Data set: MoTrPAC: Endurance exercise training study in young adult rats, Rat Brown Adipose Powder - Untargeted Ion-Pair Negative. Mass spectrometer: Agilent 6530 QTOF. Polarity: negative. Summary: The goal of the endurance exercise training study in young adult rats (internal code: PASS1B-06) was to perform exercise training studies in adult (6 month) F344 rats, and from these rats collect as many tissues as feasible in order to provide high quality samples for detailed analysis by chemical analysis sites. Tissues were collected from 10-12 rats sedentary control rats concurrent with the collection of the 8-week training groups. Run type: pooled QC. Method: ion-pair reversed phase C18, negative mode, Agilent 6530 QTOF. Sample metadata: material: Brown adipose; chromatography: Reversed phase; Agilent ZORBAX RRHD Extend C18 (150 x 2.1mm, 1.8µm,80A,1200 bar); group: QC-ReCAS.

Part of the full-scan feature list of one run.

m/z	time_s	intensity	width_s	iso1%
544.256	861	3.9e3	17	-
1194.016	861	3.3e3	41	-
1152.009	861	3.2e3	32	-
1142.017	861	3.1e3	30	-
954.005	861	3.0e3	30	-
1140.016	861	2.8e3	15	-
1164.021	861	2.8e3	15	-
1090.007	861	2.7e3	42	-
989.995	861	2.6e3	16	-
967.999	861	2.5e3	36	-
974.000	861	2.4e3	33	-
498.274	861	2.2e3	17	-
925.992	861	2.2e3	10	-
994.989	861	2.1e3	24	-
927.994	861	2.0e3	14	-
225.918	861	2.0e3	10	-
783.047	861	1.8e3	21	-
744.922	862	4.2e3	5	-
1001.995	862	3.4e3	22	-
1176.011	862	3.3e3	37	-
1130.008	862	3.3e3	34	-
1058.001	862	3.2e3	35	-
1138.007	862	3.1e3	32	-
1016.989	862	3.1e3	20	-
1104.006	862	3.1e3	32	-
1158.002	862	3.0e3	7	-
1182.012	862	3.0e3	20	-
1166.995	862	3.0e3	25	-
1003.996	862	2.9e3	29	-
1190.994	862	2.7e3	7	-
1018.991	862	2.6e3	27	100
957.987	862	2.4e3	14	91
929.994	862	2.2e3	17	-
945.996	862	2.1e3	21	-
949.992	862	1.9e3	26	-
556.258	862	1.9e3	13	-
1112.004	863	3.5e3	32	-
1156.008	863	3.5e3	33	-
1030.000	863	3.4e3	18	-
1023.999	863	3.3e3	31	-
997.998	863	3.3e3	23	-
1142.005	863	3.1e3	8	-
1108.006	863	3.0e3	39	-
1186.014	863	2.9e3	43	-
1019.995	863	2.9e3	18	103
859.962	863	2.8e3	4	-
1013.997	863	2.8e3	26	-
774.979	863	2.8e3	4	-
1146.006	863	2.8e3	21	-
307.145	863	2.8e3	4	-
1066.986	863	2.7e3	8	100
494.307	863	2.5e3	21	-
143.986	863	2.3e3	35	-
512.287	863	2.2e3	10	-
570.306	863	2.0e3	11	-
936.003	863	1.9e3	8	-
901.995	863	1.8e3	30	-
435.084	864	3.7e3	4	-
690.006	864	3.5e3	5	-
1048.002	864	3.3e3	34	-
1072.003	864	3.1e3	35	-
1102.007	864	2.9e3	37	-
1094.002	864	2.9e3	30	-
567.296	864	2.8e3	4	-
1082.000	864	2.7e3	32	-
986.001	864	2.5e3	16	-
1107.008	864	2.5e3	8	-
933.996	864	2.3e3	31	-
911.994	864	2.1e3	26	-
1012.989	864	2.1e3	19	-
966.979	864	2.0e3	8	-
957.998	864	2.0e3	30	-
941.994	864	1.9e3	18	-
1061.914	865	6.6e3	12	-
440.142	865	4.7e3	5	32
496.289	865	4.1e3	21	-
1128.009	865	3.7e3	31	-
1026.004	865	3.3e3	20	-
1190.013	865	3.3e3	37	-
1114.008	865	3.1e3	37	-
1188.012	865	3.1e3	36	-
1050.007	865	3.0e3	35	-
1028.001	865	3.0e3	21	-
1098.003	865	2.9e3	17	-
1192.013	865	2.8e3	35	-
1116.006	865	2.8e3	37	-
1174.012	865	2.7e3	29	-
961.995	865	2.7e3	18	-
1053.005	865	2.2e3	19	-
702.246	866	7.0e3	9	36
872.194	866	7.0e3	8	45
957.167	866	6.2e3	8	51
563.338	866	4.5e3	9	-
1127.117	866	3.8e3	7	62
1054.006	866	3.1e3	37	-
1198.010	866	3.0e3	28	-
1120.011	866	3.0e3	39	-
1044.004	866	2.9e3	16	-
1074.008	866	2.9e3	29	-
1078.014	866	2.8e3	8	-
995.987	866	2.7e3	41	-
382.204	866	2.7e3	7	-
1022.005	866	2.6e3	20	-
1043.145	866	2.3e3	7	-
296.221	866	2.1e3	18	-
586.303	866	2.1e3	26	-
309.143	867	5.7e3	12	-
985.990	867	4.5e3	8	-
1061.998	867	4.0e3	28	-
1122.991	867	3.5e3	4	-
298.235	867	3.3e3	10	-
1106.009	867	3.2e3	30	-
965.995	867	3.0e3	15	-
952.006	867	2.6e3	10	-
990.011	867	2.6e3	5	-
1185.011	867	2.5e3	4	-
1062.985	867	2.5e3	17	-
1145.011	867	2.4e3	5	-
1020.999	867	2.1e3	12	-
503.362	868	8.4e3	5	-
976.941	868	8.1e3	10	-
617.272	868	7.2e3	7	45
1146.886	868	6.0e3	11	28
379.142	868	5.0e3	8	-
595.291	868	4.7e3	6	50
572.296	868	3.6e3	11	-
1066.003	868	3.6e3	35	-
1039.997	868	3.5e3	33	65
1070.005	868	3.1e3	35	-
1136.021	868	3.1e3	8	-
1086.014	868	3.1e3	19	-
1092.006	868	3.0e3	35	-
1196.015	868	2.7e3	21	-
1182.022	868	2.7e3	16	-
988.002	868	2.6e3	35	-
1179.014	868	2.4e3	8	-
1006.012	868	2.4e3	10	-
1141.006	868	2.1e3	9	-
551.299	868	2.1e3	18	-
1016.999	869	2.0e3	17	-
794.925	870	5.0e3	5	-
472.321	870	4.7e3	6	-
923.991	870	1.9e3	34	-
132.920	871	4.0e3	17	-
1025.998	871	2.9e3	14	-
1184.010	871	2.8e3	14	-
977.976	871	2.8e3	12	-
1170.022	871	2.6e3	26	-
1108.020	871	2.5e3	13	-
1056.004	871	2.0e3	14	-
1044.987	871	1.9e3	7	-
1128.990	871	1.8e3	5	-
953.003	872	3.3e3	9	-
1122.977	872	3.2e3	6	-
1011.990	872	3.0e3	11	-
1174.006	872	2.9e3	14	-
1136.006	872	2.9e3	14	71
1110.994	872	2.5e3	9	-
1146.008	872	2.4e3	14	-
937.997	872	2.3e3	33	-
1038.993	872	2.3e3	11	-
1084.998	872	1.9e3	14	-
1196.999	872	1.9e3	18	-
996.706	873	8.4e3	6	-
388.232	873	7.8e3	4	-
1166.654	873	6.1e3	6	-
389.293	873	5.9e3	33	-
295.218	873	4.8e3	10	-
291.187	873	3.6e3	5	-
1140.001	873	2.6e3	9	-
1079.999	873	2.4e3	10	80
1134.013	873	2.3e3	6	-
1006.001	873	2.0e3	14	-
1076.970	873	1.8e3	10	-
953.011	874	4.0e3	10	-
581.316	874	3.8e3	5	-
868.036	874	3.6e3	13	-
489.350	874	3.5e3	18	-
255.225	874	1.9e3	8	-
994.994	874	1.8e3	12	-
283.229	875	4.9e3	7	-
1098.008	875	2.6e3	14	-
1030.001	875	2.2e3	13	-
990.959	876	7.2e3	7	-
1160.910	876	4.9e3	8	-
498.251	876	3.8e3	10	-
991.978	876	3.2e3	12	57
919.990	876	1.9e3	12	-
1075.948	877	6.1e3	11	-
496.293	877	5.3e3	10	43
279.157	877	4.8e3	7	-
283.252	877	2.7e3	35	-
631.294	877	2.4e3	9	-
844.923	878	6.3e3	5	-
227.195	878	4.4e3	6	-
754.500	878	4.2e3	5	-
280.148	878	4.1e3	39	-
494.279	878	3.6e3	18	-
494.315	878	3.5e3	11	-
374.154	878	3.4e3	9	-
776.483	878	2.8e3	5	-
518.255	878	2.6e3	5	-
644.313	878	2.0e3	7	-
314.162	879	7.6e3	8	-
824.532	879	7.5e3	8	49
1070.178	879	7.4e3	5	52
323.160	879	6.5e3	12	-
398.137	879	5.8e3	8	-
609.312	879	2.1e3	10	-
393.161	880	8.6e3	8	31
557.412	880	7.2e3	5	27
494.288	880	4.2e3	7	-
1160.925	880	4.1e3	7	-
554.437	880	3.1e3	4	-
570.313	880	2.4e3	11	59
126.985	880	2.4e3	8	-
293.172	880	2.4e3	7	-
808.570	881	8.0e3	22	61
1155.160	881	5.3e3	9	46
685.415	881	3.5e3	5	-
752.475	881	3.3e3	8	51
328.190	881	2.7e3	17	-
275.162	881	2.6e3	5	-
1149.411	881	2.5e3	8	73
411.084	881	2.3e3	7	-
980.468	881	2.1e3	7	60
1064.432	882	4.6e3	8	-
817.261	882	4.1e3	8	-
478.138	882	2.0e3	8	-
526.314	883	2.6e3	6	-
992.001	883	2.4e3	9	50
441.253	885	7.1e3	4	-
1075.973	885	5.7e3	5	-
1160.949	885	4.0e3	6	-
1046.016	885	1.9e3	9	-
1076.991	885	1.8e3	9	-
789.244	886	5.9e3	3	-
874.221	886	3.9e3	4	-
485.281	886	3.1e3	4	-
579.306	886	3.1e3	6	-
570.331	886	3.0e3	11	59
494.331	886	3.0e3	21	-
959.198	886	2.3e3	4	-
953.039	886	2.3e3	5	-
1129.152	886	2.0e3	4	-
62.989	886	2.0e3	18	-
741.808	887	8.6e3	8	-
826.787	887	8.1e3	7	-
522.303	887	7.6e3	5	27
489.366	887	5.7e3	9	-
249.186	887	5.5e3	7	-
911.762	887	5.4e3	7	-
316.921	887	5.0e3	9	-
132.924	887	4.2e3	35	-
894.944	887	4.2e3	5	-
1166.694	887	3.9e3	5	-
1038.019	887	3.1e3	9	-
568.268	887	2.7e3	5	-
1123.003	887	2.4e3	14	-
382.130	887	2.4e3	12	-
497.315	887	2.1e3	14	51
568.356	887	2.0e3	11	-
401.898	888	7.4e3	9	-
996.740	888	5.4e3	7	-
1081.718	888	5.0e3	7	-
231.944	888	4.3e3	9	-
595.289	888	3.3e3	5	-
573.321	888	2.7e3	8	-
868.060	888	2.1e3	8	-
445.297	888	1.8e3	5	-
557.427	889	8.3e3	6	31
829.295	889	4.6e3	6	43
299.259	889	3.5e3	9	-
654.306	889	3.1e3	8	-
629.246	889	2.8e3	5	-
744.321	889	2.1e3	15	-
323.189	890	5.4e3	5	-
609.256	890	5.3e3	5	-
496.313	890	4.7e3	21	-
1089.989	890	4.5e3	13	-
531.275	890	3.4e3	4	-
1174.963	890	3.2e3	11	-
779.210	890	2.6e3	4	-
115.921	890	2.5e3	12	-
1006.011	890	2.4e3	14	-
554.301	890	2.4e3	26	-
402.295	890	2.2e3	10	-
836.052	890	2.1e3	12	82
694.234	890	1.9e3	10	-
669.298	890	1.9e3	7	-
496.143	891	6.1e3	11	-
520.269	891	5.9e3	5	31
450.263	891	4.3e3	5	-
659.344	891	2.8e3	10	-
640.282	891	2.3e3	11	-
557.315	891	1.9e3	10	-
552.332	892	8.0e3	4	31
755.211	892	7.2e3	5	29
407.188	892	7.0e3	11	30
653.301	892	7.0e3	8	-
848.452	892	6.1e3	5	51
557.385	892	6.0e3	5	47
840.189	892	5.0e3	5	35
307.194	892	4.9e3	6	-
925.167	892	4.1e3	5	-
1018.407	892	3.8e3	5	60
933.430	892	3.8e3	5	57
818.500	892	2.8e3	6	51
310.163	892	2.8e3	5	-
1010.143	892	2.7e3	7	-
637.361	892	2.6e3	12	-
1103.383	892	2.4e3	7	-
1095.120	892	2.3e3	5	-
812.453	892	2.1e3	6	-
653.378	892	1.9e3	9	-
1188.362	892	1.9e3	6	-
493.338	892	1.9e3	20	-
507.274	893	7.6e3	4	-
378.157	893	2.8e3	7	-
335.190	893	2.0e3	5	-
476.279	894	8.5e3	5	-
751.276	894	7.6e3	5	41
836.254	894	7.4e3	5	-
929.494	894	4.6e3	5	56
1014.472	894	3.6e3	5	49
1091.185	894	2.5e3	4	-
415.354	894	2.4e3	7	-
497.140	894	2.3e3	11	-
561.257	894	1.9e3	4	-
921.231	895	4.3e3	5	-
835.050	896	8.7e3	12	-
328.193	896	7.8e3	13	-
920.027	896	7.5e3	12	25
758.337	896	6.7e3	10	45
843.313	896	6.7e3	10	41
1005.004	896	6.2e3	12	-
928.291	896	5.9e3	10	49
297.244	896	5.2e3	6	-
1013.268	896	4.9e3	10	41
367.217	896	4.0e3	4	-
572.318	896	4.0e3	5	-
1098.246	896	3.8e3	9	64
467.312	896	2.9e3	4	-
852.585	896	2.9e3	8	-
592.392	896	1.9e3	10	-
714.298	897	5.8e3	4	43
892.515	897	5.4e3	4	54
811.514	897	3.9e3	3	-
944.941	897	3.8e3	5	-
977.494	897	3.1e3	4	-
799.276	897	3.0e3	5	-
884.252	897	3.0e3	5	-
435.212	897	2.6e3	4	-
1183.221	897	2.5e3	10	52
969.229	897	1.9e3	4	-
411.242	898	2.9e3	5	-
701.354	898	1.9e3	5	-
953.493	899	7.6e3	5	60
1115.186	899	6.5e3	5	32
528.277	899	6.0e3	7	26
1038.471	899	5.4e3	5	48
1043.611	899	4.6e3	4	69
854.498	899	4.3e3	5	-
279.233	899	4.3e3	5	-
1123.449	899	3.3e3	5	-
727.376	899	2.5e3	14	-
939.479	899	1.8e3	4	-
1030.209	900	7.3e3	5	33
687.324	900	6.3e3	7	38
684.350	900	5.4e3	6	43
611.272	900	3.2e3	5	-
357.206	900	3.1e3	5	-
360.180	900	3.0e3	4	-
455.269	900	2.7e3	4	-
656.268	900	2.3e3	5	-
628.283	900	2.1e3	5	-
655.422	901	6.8e3	5	49
213.186	901	3.1e3	7	-
1019.611	901	2.4e3	5	-
463.304	901	1.9e3	5	-
568.322	901	1.8e3	8	-
540.331	902	8.2e3	5	29
844.517	902	6.7e3	6	47
929.493	902	3.0e3	7	-
660.350	903	8.4e3	6	43
1091.185	903	7.9e3	8	29
830.500	903	4.0e3	6	55
504.310	903	4.0e3	4	-
561.257	903	2.7e3	5	37
1097.678	903	2.7e3	4	-
995.611	903	2.6e3	4	-
915.477	903	2.0e3	5	-
565.335	903	1.9e3	17	-
1176.164	904	5.4e3	7	32
509.287	904	4.0e3	3	-
349.205	904	3.5e3	5	-
1028.487	904	2.5e3	5	-
1047.486	904	2.2e3	6	37
671.352	905	5.1e3	6	36
943.508	905	4.1e3	5	63
